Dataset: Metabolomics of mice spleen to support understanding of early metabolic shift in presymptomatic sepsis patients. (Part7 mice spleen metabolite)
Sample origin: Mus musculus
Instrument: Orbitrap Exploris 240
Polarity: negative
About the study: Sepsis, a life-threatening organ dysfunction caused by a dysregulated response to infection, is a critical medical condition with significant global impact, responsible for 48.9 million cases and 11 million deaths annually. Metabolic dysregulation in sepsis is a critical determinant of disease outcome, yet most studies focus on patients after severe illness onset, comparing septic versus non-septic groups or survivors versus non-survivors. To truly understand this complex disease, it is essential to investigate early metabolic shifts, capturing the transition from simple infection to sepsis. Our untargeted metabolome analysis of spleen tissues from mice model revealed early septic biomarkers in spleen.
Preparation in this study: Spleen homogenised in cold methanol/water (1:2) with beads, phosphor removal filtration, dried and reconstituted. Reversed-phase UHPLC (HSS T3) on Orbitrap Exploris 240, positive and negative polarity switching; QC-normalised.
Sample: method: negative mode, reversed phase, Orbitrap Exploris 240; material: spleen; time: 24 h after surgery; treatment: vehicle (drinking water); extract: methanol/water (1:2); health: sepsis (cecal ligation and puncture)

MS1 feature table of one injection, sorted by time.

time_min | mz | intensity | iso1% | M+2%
5.81 | 378.036 | 8.1e4 | - | -
5.81 | 351.078 | 8.1e4 | - | -
5.81 | 327.002 | 7.3e4 | - | -
5.81 | 522.294 | 7.2e4 | - | -
5.81 | 548.158 | 7.0e4 | 31 | -
5.82 | 925.029 | 4.0e5 | 84 | -
5.82 | 386.205 | 2.4e5 | - | -
5.82 | 377.183 | 2.3e5 | 25 | -
5.82 | 483.229 | 2.3e5 | - | -
5.82 | 380.183 | 2.0e5 | - | -
5.82 | 392.035 | 1.7e5 | - | -
5.82 | 572.117 | 1.5e5 | - | -
5.82 | 385.010 | 1.4e5 | 34 | -
5.82 | 361.105 | 1.0e5 | - | -
5.82 | 348.159 | 9.5e4 | - | -
5.82 | 591.315 | 8.0e4 | - | -
5.82 | 323.998 | 7.7e4 | - | -
5.83 | 398.183 | 2.7e5 | 28 | -
5.83 | 226.120 | 1.7e5 | - | -
5.83 | 948.033 | 1.5e5 | 115 | -
5.83 | 274.141 | 7.8e4 | - | -
5.84 | 286.177 | 5.0e5 | - | -
5.84 | 332.031 | 4.7e5 | - | -
5.84 | 402.178 | 2.2e5 | 22 | -
5.84 | 917.033 | 1.7e5 | 116 | -
5.84 | 311.974 | 1.4e5 | - | -
5.84 | 472.278 | 9.0e4 | - | -
5.85 | 227.104 | 4.9e5 | - | -
5.85 | 522.142 | 4.7e5 | - | -
5.85 | 478.129 | 4.2e5 | - | -
5.85 | 644.284 | 3.7e5 | - | -
5.85 | 366.016 | 3.2e5 | 17 | -
5.85 | 130.087 | 3.0e5 | - | -
5.85 | 476.136 | 2.0e5 | - | -
5.85 | 355.987 | 1.7e5 | - | -
5.85 | 859.416 | 1.6e5 | - | -
5.85 | 437.241 | 1.6e5 | - | -
5.85 | 298.141 | 1.4e5 | - | -
5.85 | 344.182 | 1.3e5 | - | -
5.85 | 321.018 | 1.0e5 | - | -
5.85 | 825.487 | 6.8e4 | - | -
5.86 | 325.989 | 5.8e5 | - | -
5.86 | 678.269 | 5.8e5 | - | -
5.86 | 202.122 | 5.7e5 | - | -
5.86 | 512.113 | 5.5e5 | 28 | 32
5.86 | 486.293 | 4.1e5 | 27 | -
5.86 | 327.987 | 3.9e5 | - | -
5.86 | 342.052 | 3.8e5 | 19 | 31
5.86 | 318.149 | 3.6e5 | - | -
5.86 | 490.149 | 2.7e5 | - | -
5.86 | 593.330 | 1.9e5 | 87 | -
5.86 | 741.337 | 1.7e5 | - | -
5.86 | 342.167 | 1.5e5 | - | -
5.86 | 371.230 | 1.4e5 | - | -
5.86 | 237.101 | 1.4e5 | - | -
5.86 | 227.121 | 1.3e5 | - | -
5.86 | 315.117 | 1.3e5 | - | -
5.86 | 575.182 | 1.3e5 | - | -
5.86 | 585.211 | 1.1e5 | - | -
5.86 | 399.273 | 8.1e4 | - | -
5.87 | 456.168 | 6.2e5 | - | -
5.87 | 291.021 | 5.1e5 | - | -
5.87 | 157.135 | 5.0e5 | - | -
5.87 | 233.096 | 4.7e5 | - | -
5.87 | 300.042 | 3.5e5 | - | -
5.87 | 425.238 | 3.2e5 | - | -
5.87 | 269.112 | 2.7e5 | - | -
5.87 | 326.997 | 2.6e5 | - | -
5.87 | 500.178 | 2.0e5 | - | -
5.87 | 446.980 | 1.8e5 | - | -
5.87 | 317.093 | 1.8e5 | - | -
5.87 | 328.994 | 1.8e5 | - | -
5.87 | 293.018 | 1.8e5 | - | -
5.87 | 290.013 | 1.3e5 | - | -
5.87 | 557.100 | 1.2e5 | - | -
5.87 | 203.087 | 9.1e4 | - | -
5.87 | 515.151 | 9.0e4 | - | -
5.87 | 458.980 | 8.7e4 | - | -
5.87 | 520.300 | 8.2e4 | - | -
5.87 | 337.100 | 7.4e4 | - | -
5.87 | 570.161 | 6.9e4 | - | -
5.87 | 286.102 | 6.5e4 | - | -
5.88 | 688.311 | 4.9e5 | - | -
5.88 | 102.949 | 3.5e5 | - | -
5.88 | 524.152 | 2.8e5 | - | -
5.88 | 532.184 | 2.3e5 | - | -
5.88 | 504.304 | 2.0e5 | - | -
5.88 | 516.305 | 1.1e5 | - | -
5.88 | 961.049 | 1.1e5 | - | -
5.88 | 369.037 | 1.0e5 | - | -
5.88 | 232.132 | 7.2e4 | - | -
5.88 | 766.413 | 6.8e4 | - | -
5.89 | 330.052 | 6.4e5 | - | -
5.89 | 345.128 | 5.9e5 | 16 | -
5.89 | 589.357 | 5.5e5 | - | -
5.89 | 320.023 | 4.8e5 | - | -
5.89 | 516.189 | 3.0e5 | - | -
5.89 | 338.149 | 1.9e5 | - | -
5.89 | 331.060 | 1.9e5 | - | -
5.89 | 322.020 | 1.9e5 | - | -
5.89 | 356.000 | 1.8e5 | - | -
5.89 | 321.031 | 1.3e5 | - | -
5.89 | 416.165 | 1.1e5 | - | -
5.89 | 288.157 | 1.0e5 | - | -
5.89 | 357.007 | 9.8e4 | - | -
5.89 | 299.123 | 9.5e4 | - | -
5.89 | 176.039 | 9.0e4 | - | -
5.89 | 112.988 | 7.9e4 | - | -
5.91 | 357.214 | 5.1e5 | 16 | -
5.91 | 403.220 | 3.5e5 | - | -
5.91 | 357.997 | 1.0e5 | - | -
5.91 | 416.197 | 8.4e4 | - | -
5.91 | 298.177 | 7.2e4 | - | -
5.92 | 206.973 | 6.4e5 | 6 | -
5.92 | 178.978 | 4.9e5 | - | -
5.92 | 135.902 | 4.3e5 | - | -
5.92 | 352.164 | 3.3e5 | - | -
5.92 | 430.181 | 3.0e5 | - | -
5.92 | 132.868 | 2.1e5 | - | -
5.92 | 180.900 | 2.0e5 | - | -
5.92 | 125.873 | 1.9e5 | - | -
5.92 | 215.869 | 1.8e5 | - | -
5.92 | 239.903 | 1.8e5 | - | -
5.92 | 424.007 | 1.7e5 | - | -
5.92 | 170.871 | 1.7e5 | - | -
5.92 | 137.899 | 1.7e5 | - | -
5.92 | 227.894 | 1.5e5 | - | -
5.92 | 207.931 | 1.5e5 | - | -
5.92 | 229.874 | 1.2e5 | - | -
5.92 | 128.878 | 1.2e5 | - | -
5.92 | 217.866 | 1.2e5 | - | -
5.92 | 331.178 | 1.1e5 | - | -
5.92 | 256.955 | 1.1e5 | - | -
5.92 | 183.848 | 1.0e5 | - | -
5.92 | 164.836 | 1.0e5 | - | -
5.92 | 413.978 | 1.0e5 | - | -
5.92 | 391.199 | 9.9e4 | - | -
5.92 | 354.161 | 9.7e4 | - | -
5.92 | 326.830 | 9.5e4 | - | -
5.92 | 138.907 | 8.7e4 | - | -
5.92 | 316.188 | 7.8e4 | - | -
5.92 | 538.300 | 7.0e4 | - | -
5.92 | 197.902 | 6.6e4 | - | -
5.93 | 225.897 | 5.0e5 | - | -
5.93 | 162.839 | 3.0e5 | - | -
5.93 | 160.842 | 3.0e5 | - | -
5.93 | 136.910 | 2.4e5 | - | -
5.93 | 126.881 | 2.0e5 | - | -
5.93 | 180.973 | 1.4e5 | - | -
5.93 | 211.918 | 1.2e5 | - | -
5.93 | 127.870 | 1.1e5 | - | -
5.93 | 172.868 | 1.1e5 | - | -
5.93 | 219.845 | 8.3e4 | - | -
5.93 | 182.897 | 7.9e4 | - | -
5.93 | 258.916 | 6.9e4 | - | -
5.94 | 343.130 | 4.4e5 | - | -
5.94 | 875.427 | 1.6e5 | 46 | -
5.94 | 358.198 | 1.5e5 | - | -
5.94 | 457.123 | 7.9e4 | - | -
5.94 | 488.053 | 7.7e4 | - | -
5.94 | 456.030 | 7.2e4 | - | -
5.94 | 587.378 | 6.5e4 | - | -
5.95 | 311.107 | 6.1e5 | 16 | -
5.95 | 276.102 | 5.3e5 | - | -
5.95 | 354.021 | 4.6e5 | - | -
5.95 | 319.052 | 3.4e5 | - | -
5.95 | 355.028 | 3.3e5 | - | -
5.95 | 356.017 | 2.8e5 | - | -
5.95 | 357.025 | 2.4e5 | - | -
5.95 | 244.076 | 2.2e5 | - | -
5.95 | 312.079 | 2.1e5 | - | -
5.95 | 328.073 | 1.7e5 | - | -
5.95 | 506.266 | 1.4e5 | - | -
5.95 | 321.049 | 1.1e5 | - | -
5.95 | 541.271 | 8.4e4 | - | -
5.95 | 431.288 | 7.6e4 | - | -
5.95 | 390.095 | 7.4e4 | - | -
5.95 | 520.176 | 6.9e4 | - | -
5.95 | 322.108 | 6.7e4 | - | -
5.95 | 530.207 | 6.5e4 | - | -
5.96 | 516.341 | 4.4e5 | 27 | -
5.96 | 172.991 | 4.3e5 | - | -
5.96 | 329.081 | 4.0e5 | - | -
5.96 | 400.170 | 2.3e5 | - | -
5.96 | 343.148 | 2.0e5 | - | -
5.96 | 370.084 | 1.7e5 | 29 | 71
5.96 | 297.143 | 1.6e5 | - | -
5.96 | 475.011 | 1.4e5 | - | -
5.96 | 331.081 | 1.2e5 | - | -
5.96 | 230.153 | 1.2e5 | - | -
5.96 | 481.143 | 1.1e5 | - | -
5.96 | 185.166 | 9.1e4 | - | -
5.96 | 446.176 | 8.2e4 | - | -
5.96 | 368.159 | 8.0e4 | - | -
5.96 | 727.342 | 7.9e4 | - | -
5.96 | 265.133 | 7.2e4 | - | -
5.97 | 542.205 | 3.0e5 | - | -
5.97 | 538.165 | 2.4e5 | - | -
5.97 | 355.199 | 2.0e5 | 15 | -
5.97 | 322.154 | 1.8e5 | - | -
